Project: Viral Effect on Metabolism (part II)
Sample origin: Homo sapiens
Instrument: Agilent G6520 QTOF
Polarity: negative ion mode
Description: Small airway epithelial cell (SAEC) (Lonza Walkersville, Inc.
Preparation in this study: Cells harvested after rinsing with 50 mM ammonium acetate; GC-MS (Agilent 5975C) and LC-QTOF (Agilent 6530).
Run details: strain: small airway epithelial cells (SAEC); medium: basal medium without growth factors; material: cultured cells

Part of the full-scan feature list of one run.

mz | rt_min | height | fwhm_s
344.031 | 14.69 | 7.3e4 | 18
651.114 | 14.69 | 4.1e4 | 13
673.096 | 14.69 | 1.9e4 | 15
143.046 | 14.69 | 1.5e4 | 15
657.122 | 14.69 | 1.5e4 | 15
228.098 | 14.69 | 8.9e3 | 17
381.987 | 14.69 | 6.6e3 | 22
689.070 | 14.69 | 6.1e3 | 15
1002.162 | 14.69 | 4.5e3 | 12
306.076 | 14.71 | 1.5e6 | 15
635.140 | 14.71 | 6.2e4 | 13
272.088 | 14.71 | 6.0e4 | 15
128.035 | 14.71 | 1.2e4 | 15
254.076 | 14.71 | 9.2e3 | 16
330.056 | 14.71 | 7.9e3 | 18
160.007 | 14.71 | 5.9e3 | 15
711.051 | 14.71 | 5.1e3 | 17
288.066 | 14.72 | 8.2e3 | 15
613.158 | 14.72 | 5.0e3 | 12
210.088 | 14.72 | 4.4e3 | 15
329.060 | 14.74 | 1.6e4 | 19
350.039 | 14.74 | 1.3e4 | 23
145.062 | 14.74 | 4.0e3 | 16
177.041 | 14.77 | 6.7e3 | 124
248.973 | 14.92 | 2.3e4 | 30
383.036 | 14.97 | 5.2e3 | 8
237.091 | 14.97 | 4.6e3 | 34
172.037 | 14.99 | 3.0e4 | 10
346.077 | 14.99 | 4.3e3 | 6
345.079 | 15.01 | 2.9e4 | 10
367.061 | 15.01 | 9.2e3 | 9
204.913 | 15.09 | 6.6e3 | 60
581.368 | 15.16 | 6.9e3 | 520
329.032 | 15.31 | 1.1e4 | 11
188.057 | 15.39 | 4.0e4 | 9
210.030 | 15.41 | 1.2e4 | 10
232.011 | 15.41 | 8.7e3 | 10
247.985 | 15.41 | 4.2e3 | 10
174.042 | 15.42 | 2.1e4 | 8
161.046 | 15.47 | 1.9e4 | 9
238.979 | 15.51 | 5.1e3 | 16
147.030 | 15.52 | 1.2e4 | 10
353.049 | 15.54 | 6.7e3 | 14
613.139 | 15.56 | 9.1e3 | 10
133.014 | 15.61 | 1.7e5 | 11
115.004 | 15.61 | 3.7e4 | 11
71.015 | 15.61 | 7.2e3 | 11
154.993 | 15.62 | 4.7e3 | 11
112.041 | 15.66 | 1.2e4 | 10
188.980 | 15.71 | 6.5e3 | 15
644.029 | 15.76 | 1.1e4 | 11
229.013 | 15.76 | 8.6e3 | 10
171.007 | 15.76 | 6.9e3 | 11
628.055 | 15.77 | 1.6e4 | 11
606.073 | 15.79 | 9.1e4 | 11
302.534 | 15.79 | 4.6e3 | 11
289.034 | 15.81 | 5.6e3 | 11
265.043 | 15.84 | 5.4e4 | 11
96.970 | 15.84 | 6.3e3 | 14
259.022 | 15.87 | 3.9e4 | 11
587.028 | 15.89 | 1.9e4 | 12
603.003 | 15.89 | 1.2e4 | 11
145.015 | 15.89 | 5.5e3 | 23
565.046 | 15.91 | 1.1e5 | 11
624.984 | 15.91 | 4.1e3 | 10
664.116 | 15.97 | 6.9e3 | 11
425.079 | 16.01 | 1.3e4 | 11
346.055 | 16.19 | 2.3e4 | 11
165.020 | 16.31 | 7.8e5 | 18
121.030 | 16.31 | 6.9e5 | 18
187.001 | 16.31 | 1.8e4 | 14
353.027 | 16.31 | 1.3e4 | 9
202.975 | 16.31 | 9.4e3 | 13
77.040 | 16.32 | 4.2e4 | 18
588.074 | 16.49 | 5.6e3 | 11
604.067 | 16.52 | 4.8e3 | 11
611.143 | 16.82 | 4.4e4 | 12
305.068 | 16.82 | 6.4e3 | 10
633.125 | 16.84 | 1.0e4 | 12
649.099 | 16.84 | 5.8e3 | 12
447.273 | 17.22 | 4.0e3 | 442
247.056 | 17.26 | 6.0e3 | 25
304.079 | 17.47 | 6.5e3 | 11
275.017 | 17.71 | 6.6e3 | 12
422.086 | 17.79 | 5.8e3 | 10
116.026 | 17.82 | 8.9e3 | 11
197.040 | 17.84 | 7.3e4 | 11
191.020 | 17.84 | 5.3e4 | 11
111.009 | 17.86 | 4.3e3 | 11
579.026 | 17.99 | 4.5e4 | 10
601.007 | 17.99 | 8.8e3 | 10
616.981 | 17.99 | 5.2e3 | 10
402.994 | 17.99 | 4.9e3 | 10
184.986 | 18.12 | 4.2e3 | 12
434.297 | 18.24 | 6.5e3 | 448
402.010 | 18.32 | 5.5e3 | 12
247.054 | 18.37 | 4.0e3 | 225
402.994 | 18.64 | 1.1e4 | 11
448.002 | 18.72 | 1.7e4 | 11
426.021 | 18.74 | 1.2e5 | 12
441.039 | 18.74 | 1.2e4 | 12
463.976 | 18.74 | 8.9e3 | 12
320.062 | 19.26 | 5.7e4 | 10
302.051 | 19.26 | 3.3e4 | 10
358.017 | 19.26 | 8.7e3 | 10
342.043 | 19.27 | 1.5e4 | 10
240.051 | 19.27 | 7.8e3 | 9
360.970 | 19.34 | 6.1e3 | 12
1176.236 | 19.34 | 4.8e3 | 4
955.971 | 19.34 | 4.6e3 | 5
338.988 | 19.36 | 3.0e4 | 11
442.015 | 19.52 | 1.3e4 | 11
481.976 | 19.81 | 2.6e4 | 9
503.955 | 19.81 | 5.7e3 | 9
482.960 | 19.91 | 3.5e4 | 13
504.938 | 19.91 | 9.0e3 | 13
402.994 | 19.92 | 5.0e3 | 14
744.082 | 19.94 | 5.3e3 | 10
549.945 | 20.07 | 7.6e3 | 37
263.475 | 20.07 | 5.1e3 | 32
134.047 | 20.09 | 4.0e3 | 30
338.990 | 20.12 | 5.0e3 | 15
527.964 | 20.14 | 4.5e4 | 36
565.927 | 20.14 | 6.3e3 | 36
587.971 | 20.14 | 5.0e3 | 33
516.972 | 20.14 | 4.9e3 | 25
505.987 | 20.16 | 1.8e5 | 36
426.021 | 20.16 | 1.8e4 | 37
543.942 | 20.17 | 1.6e4 | 37
506.989 | 20.21 | 2.4e4 | 37
507.990 | 20.42 | 4.8e3 | 9
521.982 | 21.21 | 4.0e4 | 15
543.959 | 21.21 | 1.0e4 | 14
442.016 | 21.21 | 5.2e3 | 15
247.055 | 21.97 | 4.4e3 | 121
264.952 | 22.26 | 5.5e3 | 12
982.995 | 23.12 | 2.8e4 | 4
1033.987 | 23.12 | 1.1e4 | 4
1040.037 | 23.12 | 8.9e3 | 4
1176.234 | 23.12 | 7.6e3 | 4
955.973 | 23.12 | 7.2e3 | 4
996.011 | 23.12 | 6.1e3 | 4
258.921 | 23.82 | 9.6e3 | 338
286.912 | 23.82 | 4.3e3 | 255
335.901 | 23.89 | 4.5e3 | 267
337.898 | 23.94 | 4.3e3 | 261
474.841 | 24.34 | 4.0e3 | 219
336.898 | 24.36 | 1.6e4 | 270
396.864 | 24.44 | 7.1e3 | 237
210.919 | 24.71 | 4.0e3 | 321
116.962 | 24.96 | 4.8e3 | 618
233.924 | 25.76 | 4.4e3 | 259
292.891 | 26.04 | 1.2e4 | 251
210.919 | 26.04 | 4.1e3 | 71
194.940 | 26.21 | 7.1e3 | 386
310.901 | 26.29 | 5.5e3 | 224
232.925 | 26.37 | 2.5e4 | 301
247.055 | 26.37 | 4.7e3 | 183
136.937 | 26.56 | 1.8e4 | 358
172.958 | 26.57 | 9.8e4 | 366
174.956 | 26.57 | 8.5e3 | 385
155.947 | 26.57 | 7.5e3 | 307
156.947 | 26.57 | 5.9e3 | 321
173.958 | 26.59 | 1.1e4 | 345
154.948 | 26.66 | 6.3e4 | 355
271.031 | 26.77 | 5.8e3 | 131
318.262 | 26.77 | 4.2e3 | 39
435.286 | 26.80 | 6.9e3 | 52
315.253 | 26.80 | 5.8e3 | 10
459.310 | 26.80 | 5.7e3 | 65
599.379 | 26.80 | 4.6e3 | 42
450.314 | 26.80 | 4.2e3 | 39
407.280 | 26.82 | 2.6e4 | 46
390.254 | 26.82 | 8.3e3 | 58
591.336 | 26.82 | 4.9e3 | 46
275.221 | 26.84 | 2.5e4 | 43
476.335 | 26.84 | 6.2e3 | 44
344.990 | 26.84 | 4.1e3 | 13
581.369 | 26.85 | 1.3e4 | 63
447.275 | 26.85 | 5.9e3 | 66
230.990 | 26.85 | 5.7e3 | 236
285.047 | 26.87 | 1.2e4 | 395
280.984 | 26.87 | 8.5e3 | 22
449.291 | 26.87 | 7.1e3 | 47
416.270 | 26.87 | 7.0e3 | 103
235.182 | 26.89 | 6.8e3 | 33
394.975 | 26.90 | 5.1e3 | 12
609.353 | 26.90 | 4.8e3 | 60
433.296 | 26.92 | 4.1e4 | 50
330.985 | 26.92 | 8.6e3 | 15
461.294 | 26.92 | 5.3e3 | 51
473.282 | 26.92 | 4.6e3 | 57
380.976 | 26.94 | 5.3e3 | 12
444.972 | 26.94 | 4.1e3 | 12
607.384 | 26.95 | 6.3e3 | 92
582.370 | 26.97 | 5.1e3 | 58
265.149 | 27.00 | 6.0e4 | 10
281.249 | 27.02 | 8.8e3 | 13
227.203 | 27.05 | 5.0e3 | 26
293.180 | 27.07 | 2.9e4 | 7
